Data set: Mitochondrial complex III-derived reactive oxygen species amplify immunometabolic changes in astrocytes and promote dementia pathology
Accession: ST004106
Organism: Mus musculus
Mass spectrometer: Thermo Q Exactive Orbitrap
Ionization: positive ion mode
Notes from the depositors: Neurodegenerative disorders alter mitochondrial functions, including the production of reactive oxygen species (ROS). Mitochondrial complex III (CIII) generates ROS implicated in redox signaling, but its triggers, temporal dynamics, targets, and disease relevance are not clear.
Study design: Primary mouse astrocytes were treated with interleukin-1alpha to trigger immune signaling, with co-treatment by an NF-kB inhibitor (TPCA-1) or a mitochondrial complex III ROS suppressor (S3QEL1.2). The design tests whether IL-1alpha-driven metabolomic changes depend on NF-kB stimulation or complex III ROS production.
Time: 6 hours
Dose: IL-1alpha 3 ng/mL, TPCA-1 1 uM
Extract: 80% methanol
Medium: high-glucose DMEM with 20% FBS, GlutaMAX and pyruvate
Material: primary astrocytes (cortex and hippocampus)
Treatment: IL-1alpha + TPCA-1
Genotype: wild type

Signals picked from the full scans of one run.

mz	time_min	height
133.105	6.78	1.2e6
123.055	6.89	6.9e5
204.123	6.93	5.7e7
86.096	6.93	1.1e7
132.102	6.95	1.4e8
118.086	6.95	2.4e7
133.105	6.95	9.3e6
173.128	6.95	2.3e6
106.086	6.95	1.3e6
345.186	6.95	9.8e5
114.091	6.95	9.3e5
326.192	6.95	6.4e5
176.065	6.95	4.4e5
416.259	6.97	8.7e5
255.118	6.99	2.5e6
130.086	6.99	6.6e5
83.060	7.01	4.4e6
86.096	7.03	1.1e7
118.086	7.11	7.4e7
119.089	7.11	4.2e6
140.068	7.11	1.1e6
176.139	7.13	8.7e6
220.117	7.13	6.8e6
123.055	7.13	7.5e5
242.099	7.15	1.7e6
118.090	7.15	5.9e5
137.045	7.17	1.4e6
315.165	7.19	5.3e5
291.069	7.21	1.5e6
307.043	7.21	6.0e5
269.087	7.21	5.6e5
248.149	7.27	1.8e6
277.100	7.27	8.8e5
198.087	7.29	4.9e6
95.060	7.29	4.5e5
86.096	7.32	1.1e7
132.096	7.32	8.3e5
345.186	7.32	8.2e5
416.259	7.32	8.1e5
132.097	7.32	7.8e5
134.106	7.32	5.3e5
326.192	7.32	5.2e5
438.242	7.32	4.6e5
114.091	7.34	8.3e5
162.076	7.40	1.1e6
171.076	7.44	4.5e5
205.055	7.48	7.3e5
81.045	7.52	1.2e6
83.060	7.61	4.2e6
328.138	7.61	5.2e5
294.154	7.67	5.5e5
144.982	7.67	4.6e5
205.097	7.69	1.1e7
188.070	7.69	5.2e6
83.060	7.69	4.3e6
150.058	7.74	2.8e7
133.032	7.74	3.8e6
151.061	7.74	1.6e6
204.134	7.74	1.1e6
104.053	7.74	9.9e5
232.048	7.76	1.1e6
83.060	7.78	3.8e6
254.030	7.78	5.7e5
141.066	7.80	4.7e5
83.060	7.82	3.6e6
203.139	7.99	6.4e5
236.037	8.01	8.7e5
148.097	8.03	4.5e5
72.081	8.24	3.1e6
263.085	8.24	9.6e5
117.074	8.24	8.2e5
118.086	8.28	6.4e7
119.089	8.28	3.8e6
241.103	8.28	2.1e6
159.113	8.28	6.8e5
317.155	8.28	4.8e5
72.081	8.30	3.3e6
170.092	8.32	3.7e6
116.070	8.36	3.4e7
123.055	8.36	7.1e5
239.087	8.38	7.2e5
104.107	8.38	6.8e5
204.123	8.38	5.6e5
165.051	8.40	1.3e7
124.024	8.40	5.8e5
104.107	8.44	5.5e6
206.077	8.51	6.2e6
225.071	8.51	1.7e6
183.061	8.51	8.0e5
104.107	8.55	1.7e7
83.060	8.61	3.4e6
104.107	8.76	2.9e7
189.087	8.76	4.9e5
162.112	8.78	2.7e7
160.133	8.78	3.0e6
136.075	8.78	1.0e6
146.117	8.81	3.3e6
136.062	8.85	5.5e5
263.060	8.87	2.6e6
265.111	8.87	2.5e6
166.054	8.87	5.0e5
104.107	8.91	1.4e8
105.110	8.91	8.1e6
243.183	8.91	4.8e5
165.054	8.93	2.7e6
305.097	8.93	7.6e5
384.113	8.93	6.4e5
119.049	8.93	4.3e5
182.081	8.95	2.5e7
123.044	8.95	6.5e5
104.103	8.97	8.2e5
136.075	8.99	2.6e6
83.060	9.01	3.8e6
139.050	9.03	5.1e5
83.060	9.07	3.4e6
199.001	9.18	9.8e5
196.004	9.18	4.9e5
170.092	9.20	2.5e6
136.062	9.20	4.5e5
175.107	9.27	1.2e6
118.086	9.31	9.0e6
205.068	9.35	1.6e6
265.076	9.38	9.8e5
218.113	9.38	6.4e5
287.058	9.42	4.9e5
104.070	9.46	1.7e6
130.086	9.46	1.7e6
104.070	9.57	2.4e6
89.107	9.59	4.4e5
83.060	9.61	3.0e6
263.061	9.65	2.6e6
105.042	9.67	9.0e5
391.101	9.67	6.2e5
234.077	9.70	1.9e6
203.052	9.70	1.4e6
229.118	9.70	1.2e6
244.079	9.70	6.3e5
221.018	9.72	8.5e5
468.140	9.72	4.6e5
280.091	9.74	9.8e7
296.065	9.74	6.8e6
269.094	9.74	5.0e6
230.575	9.74	1.1e6
336.087	9.74	5.4e5
270.092	9.74	4.9e5
203.139	9.74	4.6e5
491.179	9.74	4.3e5
398.645	9.75	1.5e6
83.060	9.77	5.5e6
526.197	9.81	3.7e7
537.194	9.81	2.3e7
654.747	9.81	9.2e6
397.645	9.81	7.5e6
794.296	9.81	3.3e6
553.168	9.81	1.3e6
665.745	9.81	1.1e6
258.091	9.81	8.5e5
537.697	9.81	6.7e5
124.999	9.81	6.3e5
258.132	9.81	4.5e5
258.095	9.83	2.3e6
258.124	9.83	1.9e6
772.313	9.83	5.3e5
340.100	9.85	1.0e6
258.110	9.87	3.3e8
515.212	9.87	1.8e7
132.066	9.87	6.6e6
783.298	9.87	1.3e6
316.162	9.87	1.1e6
259.107	9.87	1.1e6
120.065	9.87	7.5e5
389.178	9.89	1.5e7
668.263	9.89	2.0e6
646.281	9.89	1.2e6
249.155	9.89	8.1e5
247.128	9.89	6.5e5
184.073	9.89	6.4e5
666.246	9.89	5.5e5
132.066	9.91	6.6e6
463.180	9.91	5.5e6
104.107	9.91	3.2e6
258.121	9.91	1.4e6
83.060	9.93	5.9e6
411.160	9.93	3.2e6
132.071	9.93	2.1e6
132.081	9.93	1.9e6
132.083	9.93	1.1e6
400.163	9.93	1.1e6
334.629	9.93	9.8e5
542.231	9.93	9.0e5
190.129	9.93	4.7e5
102.055	9.95	1.4e6
132.076	10.01	3.6e8
133.080	10.01	1.6e7
263.145	10.01	1.1e7
154.058	10.01	3.6e6
133.074	10.01	3.6e6
110.071	10.01	2.1e6
74.060	10.01	1.7e6
136.048	10.01	1.3e6
